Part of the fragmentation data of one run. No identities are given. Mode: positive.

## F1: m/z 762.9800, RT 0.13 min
mz,INTENSITY (%)
140.0687,100
141.0708,5
540.0030,13
551.9383,6
602.0257,32
622.0337,12
675.9688,6
677.9658,48
678.9631,11
695.9750,42
696.9738,9
721.9554,44
722.9397,5
739.9636,26

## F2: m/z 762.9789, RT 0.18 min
mz,INTENSITY (%)
140.0688,100
477.9913,9
540.0099,13
602.0182,24
603.0198,8
622.0303,23
677.9598,76
678.9623,8
695.9724,52
696.9845,11
719.9509,8
721.9559,59
722.9565,19
739.9634,42

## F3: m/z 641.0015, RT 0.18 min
mz,INTENSITY (%)
602.0218,100
622.0129,20

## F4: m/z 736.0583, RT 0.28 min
mz,INTENSITY (%)
115.0382,13
131.0017,4
622.0223,7
644.0093,100
645.0126,19
646.0083,4

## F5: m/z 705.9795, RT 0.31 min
mz,INTENSITY (%)
239.3021,5
582.0219,5
602.0203,22
603.0214,4
644.0092,100
645.0099,16
685.9756,7
705.9833,33

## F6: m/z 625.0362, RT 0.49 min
mz,INTENSITY (%)
331.9547,1
393.9712,2
413.9774,1
415.9732,2
455.9874,2
475.9939,2
477.9892,5
540.0063,12
541.0096,2
558.0165,3
622.0286,100
623.0320,17

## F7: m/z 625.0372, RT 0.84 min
mz,INTENSITY (%)
331.9554,1
393.9713,3
413.9777,1
415.9745,2
455.9880,2
475.9951,3
477.9890,4
540.0066,11
541.0089,2
558.0181,4
622.0290,100
623.0313,17

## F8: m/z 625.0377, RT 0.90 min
mz,INTENSITY (%)
331.9538,1
393.9710,2
413.9781,2
415.9728,1
455.9883,2
475.9932,2
477.9904,5
540.0059,11
541.0089,1
558.0165,3
622.0289,100
623.0318,17

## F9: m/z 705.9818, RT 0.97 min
mz,INTENSITY (%)
84.0835,4
602.0251,18
622.0276,6
643.9439,4
644.0103,100
645.0121,11
685.9716,4
705.9888,25

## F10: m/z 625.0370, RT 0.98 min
mz,INTENSITY (%)
331.9552,1
393.9709,2
413.9777,1
415.9738,2
455.9886,2
475.9942,2
477.9903,4
540.0063,11
541.0067,2
558.0169,4
622.0289,100
623.0316,17

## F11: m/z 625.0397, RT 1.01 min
mz,INTENSITY (%)
331.9550,1
393.9710,3
413.9773,2
415.9722,1
455.9890,2
475.9944,2
477.9890,4
540.0053,11
541.0099,2
558.0171,3
622.0289,100
623.0317,18

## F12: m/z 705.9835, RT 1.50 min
mz,INTENSITY (%)
84.9584,4
602.0193,9
644.0105,100
645.0121,13
646.0072,3
685.9752,4
705.9866,17

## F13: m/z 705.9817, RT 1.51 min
mz,INTENSITY (%)
84.9614,11
602.0220,36
622.0318,7
644.0092,100
645.0131,16
646.0174,4
705.9764,24

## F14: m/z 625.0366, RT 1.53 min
mz,INTENSITY (%)
331.9556,1
393.9717,2
413.9781,1
415.9739,1
455.9875,2
475.9933,2
477.9901,4
540.0067,11
541.0103,2
558.0179,4
622.0287,100
623.0320,18

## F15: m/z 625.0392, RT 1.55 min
mz,INTENSITY (%)
331.9547,2
393.9725,3
413.9766,2
415.9724,1
455.9875,2
475.9944,2
477.9897,4
540.0061,11
541.0088,1
558.0168,4
622.0289,100
623.0323,17

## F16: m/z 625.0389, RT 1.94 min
mz,INTENSITY (%)
331.9549,1
393.9712,2
413.9775,2
415.9729,1
455.9881,2
475.9954,3
477.9899,4
540.0065,11
541.0094,2
558.0172,3
622.0287,100
623.0320,17

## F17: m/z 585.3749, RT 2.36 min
mz,INTENSITY (%)
102.0923,58
103.0918,6
123.1191,8
202.1078,18
203.1128,5
284.1849,29
285.1915,6
302.1984,6
385.2710,18
393.9696,6
402.2165,9
558.0201,34
559.0229,9
585.3743,100

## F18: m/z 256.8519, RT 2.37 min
mz,INTENSITY (%)
81.0714,31
84.0813,18
85.0671,8
85.0857,4
86.0703,5
99.0463,11
102.0929,100
103.0952,10
123.1186,29
128.1073,6
131.0033,7
145.0497,32
184.1717,4
202.1072,28

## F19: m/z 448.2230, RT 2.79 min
mz,INTENSITY (%)
136.0755,8
147.0449,48
148.0488,6
151.0405,8
202.1067,5
269.1057,31
270.1094,13
298.1440,6
340.1343,5
343.1588,5
353.1868,100
354.1876,25
355.1875,5
448.2274,11

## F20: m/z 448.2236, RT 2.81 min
mz,INTENSITY (%)
119.0493,5
123.1183,7
147.0452,65
148.0465,7
151.0397,12
179.1187,7
202.1066,4
207.1502,6
216.1222,5
269.1074,5
270.1135,6
353.1872,100
354.1892,14
384.0916,5

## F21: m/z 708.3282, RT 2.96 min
mz,INTENSITY (%)
147.0441,21
151.0398,34
368.1482,8
396.1812,80
397.1851,19
467.2560,33
468.2548,11
611.2735,14
612.2818,8
613.2924,80
614.2938,36
615.2952,7
706.3143,6
708.3275,100

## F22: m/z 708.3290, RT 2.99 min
mz,INTENSITY (%)
147.0459,14
151.0407,62
349.1035,10
379.1143,21
380.1255,8
396.1786,8
410.1980,38
467.2532,10
511.1751,8
611.2751,16
613.2944,100
614.2933,53
615.3076,11
708.3309,18

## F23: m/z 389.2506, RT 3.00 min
mz,INTENSITY (%)
150.0675,31
151.0397,55
151.0714,6
152.0445,7
161.0610,8
163.0753,6
178.0635,26
179.0690,6
181.0836,10
281.0842,7
298.0831,7
312.1088,6
387.2298,5
389.2523,100

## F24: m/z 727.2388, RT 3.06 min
mz,INTENSITY (%)
137.0606,10
151.0397,100
151.0762,13
152.0428,11
203.1074,12
327.1584,9
353.1562,5
379.1180,7
380.1198,8
381.1322,15
393.1307,5
395.1104,89
396.1138,26
427.0486,7

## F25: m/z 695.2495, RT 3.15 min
mz,INTENSITY (%)
137.0600,22
151.0400,100
151.0771,4
152.0422,10
163.0373,4
175.0748,5
193.0511,8
211.0591,4
259.0971,16
277.0875,5
309.1114,10
321.1093,4
471.1429,14
483.1805,5

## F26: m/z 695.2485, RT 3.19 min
mz,INTENSITY (%)
137.0609,23
151.0393,100
152.0431,11
175.0760,4
193.0527,3
211.0601,4
241.0870,3
259.0975,15
277.0873,5
309.1112,9
347.1298,4
471.1451,3
483.1760,4
499.1716,3

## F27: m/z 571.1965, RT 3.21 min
mz,INTENSITY (%)
137.0611,12
151.0396,100
199.0416,8
231.0645,16
243.1033,20
265.0846,6
271.0956,7
297.1125,23
321.1132,12
322.1189,7
333.1086,6
349.1450,9
389.1402,16
448.1407,11

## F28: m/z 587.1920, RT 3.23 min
mz,INTENSITY (%)
137.0603,23
151.0399,100
152.0434,7
187.0757,5
231.0657,15
257.0800,9
297.1137,9
311.0921,7
321.1123,7
339.0878,7
417.1340,6
463.1386,6
553.1838,5
558.0194,8

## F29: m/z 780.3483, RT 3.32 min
mz,INTENSITY (%)
147.0450,14
151.0423,13
157.0474,5
208.0985,35
209.1040,5
233.0837,4
279.1705,4
616.3016,11
634.3113,100
635.3167,53
636.3161,12
777.2891,4
778.2751,5
780.3391,13

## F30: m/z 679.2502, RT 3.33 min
mz,INTENSITY (%)
137.0604,17
151.0399,100
153.0438,5
175.0755,6
191.0707,5
217.1235,8
307.0975,6
313.1061,5
321.1098,6
339.1224,18
526.1855,5
622.0258,6
659.2328,6
677.2379,7

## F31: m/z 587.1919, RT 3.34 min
mz,INTENSITY (%)
151.0401,100
152.0437,9
195.0807,3
223.0766,3
227.1070,4
240.0787,3
255.1021,23
256.1066,5
283.0971,27
284.1005,6
407.1490,16
408.1530,6
558.0187,2
584.1577,3

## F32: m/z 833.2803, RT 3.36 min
mz,INTENSITY (%)
137.0614,3
151.0398,100
152.0426,8
153.0542,15
259.0968,4
299.0899,3
325.1064,8
339.1255,3
497.1649,4
557.1844,3
681.2313,25
682.2422,10
683.2373,3
833.2811,3

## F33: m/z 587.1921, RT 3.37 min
mz,INTENSITY (%)
151.0396,100
152.0430,8
195.0827,5
223.0770,4
227.1062,4
240.0785,3
255.1026,19
256.1055,4
283.0972,23
284.1017,4
389.1419,3
407.1482,10
408.1545,3
558.0151,3

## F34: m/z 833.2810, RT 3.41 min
mz,INTENSITY (%)
137.0603,4
151.0393,100
152.0430,12
153.0556,16
259.0948,7
325.1104,4
327.0903,5
513.1956,3
515.1669,3
681.2338,21
682.2346,8
813.2631,3
814.2559,4
831.2678,4

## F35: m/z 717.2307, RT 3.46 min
mz,INTENSITY (%)
137.0603,1
151.0396,4
152.0436,1
259.0950,1
377.1035,2
544.1583,1
544.6602,1
565.1846,1
714.2164,2
714.7222,1
715.2202,3
717.2302,100

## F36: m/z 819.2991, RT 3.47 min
mz,INTENSITY (%)
125.0592,4
137.0601,18
151.0396,81
152.0433,14
153.0560,100
154.0582,12
259.0965,13
301.1096,6
311.0898,8
327.0849,9
339.1276,6
483.1788,5
667.2502,11
668.2516,6

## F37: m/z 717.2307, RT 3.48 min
mz,INTENSITY (%)
137.0604,1
151.0394,8
285.0759,4
297.1140,1
374.0942,1
377.1019,2
544.1595,1
544.6586,2
565.1826,1
702.2075,1
714.2265,2
714.7250,2
715.2165,3
717.2299,100

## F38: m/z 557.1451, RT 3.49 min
mz,INTENSITY (%)
137.0610,5
151.0399,82
152.0440,11
173.0191,5
201.0903,5
281.0442,17
283.0580,7
285.0751,5
327.1010,4
357.1094,5
385.1087,10
387.1206,7
433.0924,8
555.1628,100

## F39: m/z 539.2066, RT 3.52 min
mz,INTENSITY (%)
137.0612,56
151.0395,100
189.0889,14
191.0684,21
205.0877,11
297.0872,12
321.1124,34
323.1291,11
333.1119,22
349.1441,15
367.1001,15
481.1726,15

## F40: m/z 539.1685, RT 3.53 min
mz,INTENSITY (%)
131.0501,6
137.0604,22
151.0392,100
175.0759,13
191.0720,25
201.0918,7
317.1165,16
321.1150,20
333.1148,18
335.1283,12
347.1283,11
349.1447,11
359.1278,11
539.1700,62

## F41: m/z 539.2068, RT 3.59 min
mz,INTENSITY (%)
137.0604,88
151.0399,100
175.0756,39
187.0756,15
191.0714,72
201.0914,17
317.1181,48
318.1218,17
321.1141,52
333.1138,37
335.1279,26
347.1271,37
349.1445,27
359.1297,16

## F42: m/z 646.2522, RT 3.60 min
mz,INTENSITY (%)
137.0605,17
175.0757,7
187.0761,15
201.0919,18
265.0874,6
297.1130,100
298.1165,18
299.1270,8
307.0970,5
321.1126,14
333.1125,11
335.1280,19
347.1283,7
521.1941,7

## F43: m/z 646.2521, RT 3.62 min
mz,INTENSITY (%)
137.0605,18
175.0753,8
187.0759,16
201.0919,16
265.0865,7
297.1132,100
298.1160,19
299.1243,7
303.1019,6
321.1132,13
333.1133,12
335.1283,18
347.1284,7
521.1965,6

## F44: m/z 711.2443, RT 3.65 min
mz,INTENSITY (%)
137.0600,10
151.0397,100
152.0438,8
259.0974,2
297.1113,3
357.1158,2
367.1521,55
368.1546,14
385.1083,5
385.1593,3
481.1662,6
482.1670,3
544.2819,3
562.2902,3

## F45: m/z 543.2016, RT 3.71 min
mz,INTENSITY (%)
137.0599,15
151.0396,100
152.0420,10
175.0764,9
191.0699,15
277.0009,17
279.0020,27
280.9980,12
318.1233,8
321.1144,9
322.1168,9
334.1168,8
417.1340,16
541.1840,15

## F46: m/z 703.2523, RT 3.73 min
mz,INTENSITY (%)
137.0626,4
151.0407,11
189.1643,3
533.7563,3
644.0085,9
701.2300,11
703.2508,100

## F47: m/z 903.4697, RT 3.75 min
mz,INTENSITY (%)
151.0386,4
152.0435,1
463.1443,1
882.3269,1
900.9666,1
901.4427,1
903.4706,100

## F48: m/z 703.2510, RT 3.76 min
mz,INTENSITY (%)
137.0627,4
151.0397,14
151.0746,3
351.1230,3
644.0085,5
701.2303,4
703.2506,100

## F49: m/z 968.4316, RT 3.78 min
mz,INTENSITY (%)
147.0464,6
396.1815,22
397.1818,5
410.1971,3
465.2411,7
613.2968,4
614.2949,4
670.3513,5
816.3839,3
820.3781,9
822.3950,100
823.3972,57
824.4061,16
968.4265,20

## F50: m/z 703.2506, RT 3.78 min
mz,INTENSITY (%)
137.0609,14
151.0396,23
152.0430,3
153.0536,3
163.0731,2
243.1032,2
259.0973,3
297.1132,4
369.1183,2
377.1776,2
552.1462,2
644.0128,4
701.2151,2
703.2492,100

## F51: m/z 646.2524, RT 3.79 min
mz,INTENSITY (%)
137.0605,17
175.0766,6
187.0758,16
201.0912,16
265.0869,6
297.1128,100
298.1165,17
299.1252,7
303.1029,5
321.1130,13
333.1125,12
335.1279,19
347.1285,6
521.1964,6

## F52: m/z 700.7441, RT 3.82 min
mz,INTENSITY (%)
102.0906,15
137.0587,29
138.0651,9
151.0405,100
152.0434,14
191.0695,18
203.1125,9
233.0785,11
259.0983,11
321.1140,16
349.1434,9
359.1256,10
644.0109,22
699.2191,13

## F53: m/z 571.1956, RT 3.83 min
mz,INTENSITY (%)
137.0605,65
138.0649,8
151.0399,100
175.0405,19
199.0764,15
362.1158,11
373.1458,9
388.1316,12
389.1372,12
390.1471,16
401.1366,9
525.1907,19
526.1945,10
571.1909,19

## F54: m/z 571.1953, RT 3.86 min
mz,INTENSITY (%)
137.0600,75
151.0405,100
152.0440,18
175.0392,16
259.0956,15
362.1143,43
363.1216,11
388.1291,39
389.1348,16
390.1456,15
432.1205,17
525.1907,13
569.1799,16
571.1931,12

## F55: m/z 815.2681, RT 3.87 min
mz,INTENSITY (%)
151.0403,100
152.0447,8
153.0548,56
259.0979,6
293.0805,10
325.1087,23
327.0847,7
351.1248,7
475.1404,6
539.1732,6
662.2164,11
663.2200,19
664.2217,7
815.2614,7

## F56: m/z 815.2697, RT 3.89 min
mz,INTENSITY (%)
137.0601,11
151.0401,100
152.0429,9
153.0554,47
259.0957,12
301.1136,9
311.0909,14
325.1062,19
327.0858,15
351.1227,12
497.1613,26
538.1658,8
662.2141,16
663.2244,9

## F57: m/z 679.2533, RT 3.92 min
mz,INTENSITY (%)
137.0599,50
151.0397,100
151.0743,11
203.1072,12
277.0900,12
297.1149,14
309.1134,16
311.1309,14
339.1240,13
353.1411,14
375.1203,21
500.1755,15
511.1782,15
677.2370,27

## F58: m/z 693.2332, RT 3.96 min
mz,INTENSITY (%)
137.0592,19
151.0406,100
152.0441,8
203.0702,8
259.0967,12
307.1017,7
339.1224,16
353.1334,6
364.1279,14
514.1618,6
515.1688,12
516.1814,7
544.2083,6
693.2426,12

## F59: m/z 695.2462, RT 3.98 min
mz,INTENSITY (%)
137.0591,18
151.0395,100
152.0440,11
203.1062,5
259.0956,6
293.0795,5
307.1007,9
308.1036,6
313.1131,6
323.1260,5
325.1383,5
369.1304,5
510.1694,6
693.2264,14

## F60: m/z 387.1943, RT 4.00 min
mz,INTENSITY (%)
175.0170,100
176.0187,6
227.0436,5
231.0762,7
275.0717,12
329.2088,20
331.1322,43
332.1356,12
387.1921,6

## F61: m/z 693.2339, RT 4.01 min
mz,INTENSITY (%)
137.0590,9
151.0391,100
151.0755,11
152.0417,11
217.0890,11
307.1011,12
325.1133,8
326.1171,29
339.1200,12
353.0984,8
364.1344,13
369.1314,8
500.1793,9
693.2365,15

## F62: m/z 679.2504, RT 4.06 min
mz,INTENSITY (%)
137.0601,58
151.0395,100
293.0826,27
307.0950,16
319.0947,15
325.1070,37
326.1129,14
339.1234,22
351.1247,21
437.1960,38
509.1940,12
526.2003,21
676.2299,16
677.2343,38

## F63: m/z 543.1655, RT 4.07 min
mz,INTENSITY (%)
137.0592,6
151.0401,100
152.0407,11
203.1052,8
211.0792,6
257.0854,5
364.1293,7
391.1182,40
392.1196,11
437.1949,26
438.1992,18

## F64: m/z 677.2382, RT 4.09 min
mz,INTENSITY (%)
137.0599,29
151.0396,100
189.0550,12
293.0822,27
319.0972,29
323.1298,12
325.1068,59
326.1125,12
351.1237,23
375.1201,11
437.1936,12
526.1993,34
527.2008,13
677.2389,22

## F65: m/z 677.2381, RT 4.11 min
mz,INTENSITY (%)
137.0605,35
151.0396,100
293.0812,65
294.0880,13
319.0972,27
323.1286,13
325.1068,64
326.1112,19
337.1458,17
351.1237,21
364.1305,15
526.2000,41
527.2010,14
677.2370,49

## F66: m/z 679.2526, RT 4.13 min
mz,INTENSITY (%)
137.0604,54
151.0399,96
153.0556,22
191.0715,18
293.0824,32
297.1131,28
325.1083,36
337.1439,33
364.1313,100
365.1346,27
526.2012,26
527.2045,43
677.2390,24
679.2478,15

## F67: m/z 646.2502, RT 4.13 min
mz,INTENSITY (%)
137.0611,35
175.0763,23
187.0756,46
201.0919,45
297.1126,100
298.1168,18
299.1270,17
303.1028,16
317.1172,16
321.1134,28
333.1123,37
335.1289,44
347.1283,20
521.1964,18

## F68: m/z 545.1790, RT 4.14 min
mz,INTENSITY (%)
137.0616,10
151.0395,100
152.0432,7
153.0530,6
221.1196,12
333.1148,13
334.1139,5
337.1068,7
363.1218,8
364.1297,28
365.1372,11
367.1215,5
543.1604,7
545.1771,8

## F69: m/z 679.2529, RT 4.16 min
mz,INTENSITY (%)
137.0602,58
151.0399,81
153.0551,17
297.1125,28
325.1071,22
339.1227,14
351.1564,35
363.1237,16
364.1313,100
365.1362,29
526.1981,30
527.2063,47
528.2092,16
679.2501,16

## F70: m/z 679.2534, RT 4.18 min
mz,INTENSITY (%)
137.0604,60
151.0397,83
153.0551,22
191.0708,16
293.0815,17
297.1130,30
325.1077,20
351.1571,25
363.1225,14
364.1314,100
365.1350,30
526.1989,26
527.2061,40
528.2092,14

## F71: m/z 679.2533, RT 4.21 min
mz,INTENSITY (%)
137.0603,53
151.0396,77
153.0547,18
191.0712,13
293.0824,16
297.1127,24
325.1072,19
362.1140,11
363.1226,13
364.1315,100
365.1364,27
526.1978,23
527.2053,31
528.2094,11

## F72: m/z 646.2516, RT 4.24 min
mz,INTENSITY (%)
137.0608,29
151.0754,8
175.0772,13
187.0762,42
201.0910,35
202.0948,8
297.1128,100
298.1161,16
299.1269,12
321.1140,19
333.1130,26
335.1274,18
347.1287,16
521.1958,13

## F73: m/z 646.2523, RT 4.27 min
mz,INTENSITY (%)
137.0603,43
175.0760,19
187.0763,61
201.0923,64
202.0962,15
297.1135,100
298.1159,15
299.1281,28
321.1141,25
333.1120,61
334.1161,15
335.1306,28
347.1288,20
521.1958,23

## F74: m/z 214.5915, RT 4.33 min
mz,INTENSITY (%)
92.9010,7
122.0364,12
123.0438,23
133.9282,13
137.0597,100
138.0651,12
160.0292,6
160.9907,41
161.9922,5
179.0024,33
194.9767,15
197.0148,20
208.9563,12
209.9616,19

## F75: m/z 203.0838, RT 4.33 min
mz,INTENSITY (%)
105.0715,6
107.0506,4
115.9623,5
122.0382,6
123.0451,66
133.0684,4
137.0596,44
138.0690,4
147.9852,10
160.9914,100
165.9974,6
179.0018,63
180.0059,7
197.0125,33

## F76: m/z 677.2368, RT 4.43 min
mz,INTENSITY (%)
137.0611,19
151.0395,100
152.0433,9
260.1037,7
293.0858,7
307.0984,20
325.1031,6
339.1244,53
340.1286,10
362.1171,6
363.1200,8
499.1744,26
526.1934,9
677.2410,13

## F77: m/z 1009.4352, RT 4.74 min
mz,INTENSITY (%)
137.0593,20
151.0405,100
151.0777,11
203.1069,8
205.1241,22
217.1193,7
335.1202,7
339.1563,9
347.1269,8
359.1273,7
483.1804,48
484.1836,10
1007.4162,13
1009.4295,7

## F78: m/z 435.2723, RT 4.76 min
mz,INTENSITY (%)
83.0111,1
98.0346,2
111.0422,4
127.0383,2
156.0777,2
171.0640,2
173.0810,1
215.0896,100
216.0931,9
217.1045,12
323.1487,1
379.2133,2
435.2729,42

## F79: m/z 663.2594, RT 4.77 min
mz,INTENSITY (%)
137.0631,14
151.0381,17
151.0773,6
290.0931,5
326.1179,32
327.1183,12
335.1246,6
337.1447,100
338.1431,15
339.1245,10
340.1322,5
539.2065,5
622.0373,25
661.2455,8

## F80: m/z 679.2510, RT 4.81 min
mz,INTENSITY (%)
137.0596,23
151.0396,48
152.0414,14
153.0567,11
261.0892,6
293.1148,9
310.1252,10
325.1437,100
326.1456,37
327.1465,10
365.1335,7
459.1416,9
526.1923,6
679.2498,9

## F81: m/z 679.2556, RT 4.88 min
mz,INTENSITY (%)
137.0613,11
151.0397,29
325.1458,8
326.1152,40
327.1216,7
335.1294,7
338.1147,5
339.1208,7
351.1282,6
352.1319,9
353.1393,100
354.1419,17
363.1228,5
679.2632,18

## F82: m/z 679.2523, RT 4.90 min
mz,INTENSITY (%)
137.0610,7
151.0394,23
325.1423,6
326.1171,45
327.1202,9
338.1227,9
339.1248,12
351.1229,8
352.1294,11
353.1386,100
354.1410,29
355.1447,9
364.1330,5
679.2485,11

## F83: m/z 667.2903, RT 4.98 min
mz,INTENSITY (%)
135.0448,66
137.0600,100
151.0402,40
151.0759,95
159.0813,73
191.1066,29
203.1080,51
217.1236,22
326.1180,69
327.1217,29
339.1244,55
341.1777,24
622.0264,60
667.2863,30

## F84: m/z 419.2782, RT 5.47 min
mz,INTENSITY (%)
129.0549,5
277.0683,11
293.1318,4
322.8197,4
333.1621,4
417.2235,10
419.2773,100

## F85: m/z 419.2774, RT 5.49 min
mz,INTENSITY (%)
129.0529,21
142.0593,3
277.0691,25
293.1367,6
393.1915,3
417.2247,26
419.2774,100

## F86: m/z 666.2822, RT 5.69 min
mz,INTENSITY (%)
137.0616,3
151.0755,15
203.1085,11
204.1125,2
217.0867,3
325.1040,2
327.1598,16
328.1638,4
339.1259,12
340.1318,100
341.1361,25
342.1391,4
622.0349,5
663.4683,2

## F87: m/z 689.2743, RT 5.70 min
mz,INTENSITY (%)
203.1060,3
291.9365,3
347.0951,12
349.1415,32
362.0718,4
362.1136,100
363.1177,33
364.1216,9
619.4299,3
689.2733,12

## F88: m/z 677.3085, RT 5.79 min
mz,INTENSITY (%)
137.0582,4
159.0438,39
160.0462,6
203.1096,3
213.0902,14
214.0921,3
349.1418,55
350.1493,17
351.1583,100
352.1589,25
353.1648,3
367.1585,4
675.2858,3
677.3094,68

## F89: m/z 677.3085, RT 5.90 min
mz,INTENSITY (%)
351.1574,16
540.2350,4
541.2506,4
677.3071,100

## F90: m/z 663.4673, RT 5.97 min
mz,INTENSITY (%)
502.1997,4
622.0293,14
663.4658,100

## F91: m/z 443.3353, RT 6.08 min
mz,INTENSITY (%)
184.8899,4
311.1254,4
330.1086,6
342.1114,7
344.1254,14
346.1168,10
357.1353,5
359.1506,12
374.0959,6
443.3342,100

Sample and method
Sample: blank or medium control
